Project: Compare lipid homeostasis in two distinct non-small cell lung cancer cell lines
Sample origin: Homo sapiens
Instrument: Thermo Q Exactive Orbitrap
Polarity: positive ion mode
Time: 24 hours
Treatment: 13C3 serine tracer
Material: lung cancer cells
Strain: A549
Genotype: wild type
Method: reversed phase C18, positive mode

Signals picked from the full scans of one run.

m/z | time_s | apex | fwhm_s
363.3097 | 426 | 7.6e5 | 5
380.3363 | 426 | 4.4e5 | 5
662.4002 | 426 | 3.6e5 | 8
331.3305 | 426 | 2.8e5 | 8
356.2612 | 426 | 2.1e5 | 8
385.2917 | 426 | 1.8e5 | 5
600.3240 | 427 | 1.7e6 | 6
576.2794 | 427 | 1.1e6 | 6
524.3337 | 427 | 1.0e6 | 6
638.2699 | 427 | 7.5e5 | 5
614.4826 | 427 | 4.9e5 | 7
540.3028 | 427 | 4.5e5 | 6
603.2982 | 427 | 3.7e5 | 6
478.3283 | 427 | 3.5e5 | 5
616.2885 | 427 | 3.1e5 | 6
594.3066 | 427 | 3.1e5 | 5
546.3164 | 427 | 3.0e5 | 6
534.2947 | 428 | 9.8e5 | 5
207.0321 | 428 | 6.4e5 | 17
438.3782 | 428 | 4.0e5 | 9
634.4070 | 428 | 3.6e5 | 11
309.3486 | 428 | 3.5e5 | 8
552.3287 | 428 | 3.3e5 | 5
324.2868 | 428 | 2.0e5 | 8
634.2379 | 428 | 1.8e5 | 5
529.3980 | 429 | 4.2e5 | 5
652.4174 | 429 | 3.5e5 | 7
311.1784 | 429 | 2.7e5 | 9
674.3998 | 429 | 2.2e5 | 14
544.3366 | 430 | 1.8e6 | 6
546.3552 | 430 | 9.3e5 | 6
568.3369 | 430 | 3.2e5 | 8
676.4159 | 430 | 2.7e5 | 11
302.3047 | 430 | 2.4e5 | 7
622.4072 | 431 | 6.7e5 | 10
426.3568 | 431 | 3.0e5 | 7
475.2966 | 432 | 1.3e6 | 6
258.2788 | 432 | 1.1e6 | 8
381.2971 | 432 | 2.9e5 | 7
419.2340 | 432 | 2.2e5 | 5
377.3254 | 432 | 2.0e5 | 9
550.2900 | 432 | 2.0e5 | 5
570.4566 | 433 | 6.2e5 | 7
528.3076 | 433 | 6.1e5 | 5
497.2791 | 433 | 2.9e5 | 5
454.2920 | 433 | 1.5e6 | 5
319.2837 | 433 | 6.2e5 | 6
476.2742 | 433 | 4.4e5 | 5
353.1295 | 433 | 4.0e5 | 5
341.2659 | 433 | 3.4e5 | 5
336.3104 | 433 | 2.5e5 | 5
669.4076 | 433 | 2.1e5 | 13
376.3181 | 434 | 1.9e5 | 6
239.2366 | 435 | 2.1e5 | 7
502.2898 | 435 | 1.5e6 | 6
339.2888 | 435 | 1.4e6 | 6
325.2344 | 435 | 5.0e5 | 5
606.3761 | 435 | 4.8e5 | 8
620.3917 | 436 | 9.0e5 | 10
524.2720 | 436 | 5.0e5 | 6
526.2906 | 436 | 2.7e5 | 7
532.3026 | 436 | 2.3e5 | 7
251.0465 | 437 | 1.3e6 | 6
504.3086 | 437 | 8.4e5 | 6
365.2657 | 437 | 7.1e5 | 6
325.2731 | 437 | 2.0e5 | 7
385.1538 | 437 | 1.8e5 | 6
526.4309 | 438 | 7.2e5 | 7
690.4313 | 438 | 3.8e5 | 9
485.3232 | 438 | 2.3e5 | 6
804.6042 | 438 | 1.9e5 | 6
636.4230 | 439 | 1.5e6 | 12
307.2625 | 439 | 1.8e5 | 7
464.3577 | 440 | 9.4e5 | 6
578.3448 | 440 | 5.0e5 | 6
551.3807 | 441 | 8.9e5 | 6
297.2397 | 441 | 4.4e5 | 6
275.2577 | 441 | 3.8e5 | 6
661.4911 | 441 | 1.9e5 | 13
550.3499 | 442 | 1.4e6 | 6
455.3126 | 442 | 4.6e5 | 6
572.3320 | 442 | 4.3e5 | 6
626.3400 | 442 | 4.3e5 | 6
760.5780 | 442 | 3.2e5 | 6
602.2957 | 442 | 2.9e5 | 6
664.2864 | 442 | 2.1e5 | 6
457.3285 | 442 | 6.3e5 | 7
638.4386 | 442 | 6.0e5 | 6
417.3357 | 442 | 5.2e5 | 7
399.3254 | 442 | 3.7e5 | 7
648.4228 | 442 | 2.8e5 | 31
683.4232 | 442 | 2.8e5 | 15
482.4047 | 443 | 8.4e5 | 6
374.3023 | 443 | 3.1e5 | 8
660.4211 | 443 | 2.0e5 | 8
510.3550 | 444 | 6.5e5 | 9
352.3204 | 444 | 4.7e5 | 7
367.2450 | 445 | 6.1e5 | 8
327.2526 | 446 | 6.9e5 | 7
688.4986 | 446 | 2.0e5 | 9
658.4053 | 446 | 1.9e5 | 17
487.3519 | 446 | 1.3e6 | 5
716.5515 | 446 | 4.1e5 | 6
509.3334 | 446 | 3.0e5 | 5
480.3081 | 447 | 1.9e6 | 7
508.3030 | 447 | 1.3e6 | 6
269.0991 | 447 | 9.4e5 | 6
530.3237 | 447 | 6.8e5 | 6
502.2899 | 447 | 5.8e5 | 7
522.3209 | 447 | 3.7e5 | 5
532.3041 | 447 | 2.2e5 | 6
693.4548 | 447 | 1.8e5 | 9
579.4332 | 448 | 2.4e6 | 4
704.4469 | 448 | 1.6e6 | 6
661.4365 | 448 | 5.1e5 | 4
530.2850 | 448 | 4.7e5 | 5
313.2046 | 448 | 4.7e5 | 6
295.1944 | 448 | 4.6e5 | 5
341.2035 | 448 | 3.9e5 | 6
655.4181 | 448 | 3.6e5 | 5
367.2835 | 448 | 3.4e5 | 6
573.4162 | 448 | 3.3e5 | 4
289.2009 | 448 | 2.9e5 | 39
423.2071 | 448 | 2.8e5 | 8
317.1848 | 448 | 2.2e5 | 6
552.3052 | 448 | 2.2e5 | 6
481.2121 | 448 | 2.0e5 | 7
552.2672 | 448 | 1.9e5 | 6
384.1929 | 449 | 1.5e6 | 5
250.0860 | 449 | 1.3e6 | 5
232.0755 | 449 | 1.1e6 | 5
379.2375 | 449 | 1.0e6 | 5
377.1970 | 449 | 8.8e5 | 6
438.3785 | 449 | 6.7e5 | 6
465.2173 | 449 | 6.6e5 | 7
662.4389 | 449 | 5.9e5 | 14
362.2109 | 449 | 5.8e5 | 5
459.2003 | 449 | 4.8e5 | 8
672.4211 | 449 | 3.9e5 | 23
421.3520 | 449 | 3.4e5 | 6
204.0807 | 449 | 3.2e5 | 5
716.4475 | 449 | 2.0e5 | 14
558.3161 | 450 | 2.9e5 | 7
717.6137 | 450 | 1.9e5 | 7
536.3343 | 451 | 9.3e5 | 7
672.5253 | 451 | 5.7e5 | 6
434.3390 | 451 | 2.1e5 | 11
307.2115 | 452 | 8.2e5 | 84
580.3976 | 452 | 2.1e5 | 7
670.3802 | 452 | 1.9e5 | 20
329.1934 | 452 | 1.6e6 | 89
572.3708 | 452 | 4.5e5 | 6
420.3316 | 454 | 5.2e5 | 5
502.3266 | 454 | 3.3e5 | 9
425.2870 | 454 | 1.9e5 | 6
480.3446 | 454 | 1.2e6 | 9
321.2272 | 454 | 5.2e5 | 103
349.2585 | 454 | 4.9e5 | 100
303.2310 | 454 | 2.2e5 | 9
532.3372 | 455 | 1.0e6 | 6
504.3422 | 455 | 8.3e5 | 6
482.3604 | 456 | 2.7e6 | 6
628.4992 | 456 | 6.8e5 | 5
377.3257 | 456 | 5.4e5 | 5
394.3525 | 456 | 3.1e5 | 5
306.8513 | 456 | 2.1e5 | 140
505.3458 | 456 | 2.0e5 | 6
645.4657 | 457 | 1.8e5 | 6
676.4546 | 459 | 8.5e5 | 19
415.3203 | 459 | 2.5e5 | 6
623.4526 | 459 | 2.2e5 | 6
455.3128 | 460 | 2.4e5 | 8
730.4631 | 460 | 2.3e5 | 10
460.2796 | 461 | 9.4e5 | 5
482.2615 | 461 | 3.7e5 | 5
548.3709 | 461 | 2.7e5 | 9
440.3145 | 461 | 3.3e5 | 5
584.4731 | 462 | 7.6e5 | 5
439.3178 | 463 | 2.7e5 | 5
355.2822 | 463 | 2.6e5 | 9
601.4395 | 463 | 2.3e5 | 6
562.3502 | 464 | 4.1e5 | 9
333.2995 | 464 | 4.0e5 | 5
327.2269 | 465 | 1.0e6 | 6
409.2301 | 465 | 2.8e5 | 6
379.2819 | 465 | 2.5e5 | 6
339.2503 | 465 | 2.5e5 | 6
634.4077 | 465 | 2.0e5 | 22
818.6201 | 465 | 1.8e5 | 5
579.4262 | 466 | 2.7e5 | 6
540.4469 | 467 | 8.9e5 | 5
536.3708 | 468 | 3.6e5 | 7
358.2770 | 468 | 3.0e5 | 10
530.3579 | 469 | 2.7e5 | 6
355.0696 | 469 | 1.7e6 | 6
554.1757 | 469 | 7.3e5 | 6
255.2316 | 469 | 1.9e5 | 7
371.1008 | 470 | 2.3e6 | 6
508.3761 | 470 | 9.5e5 | 6
559.1311 | 470 | 3.2e5 | 6
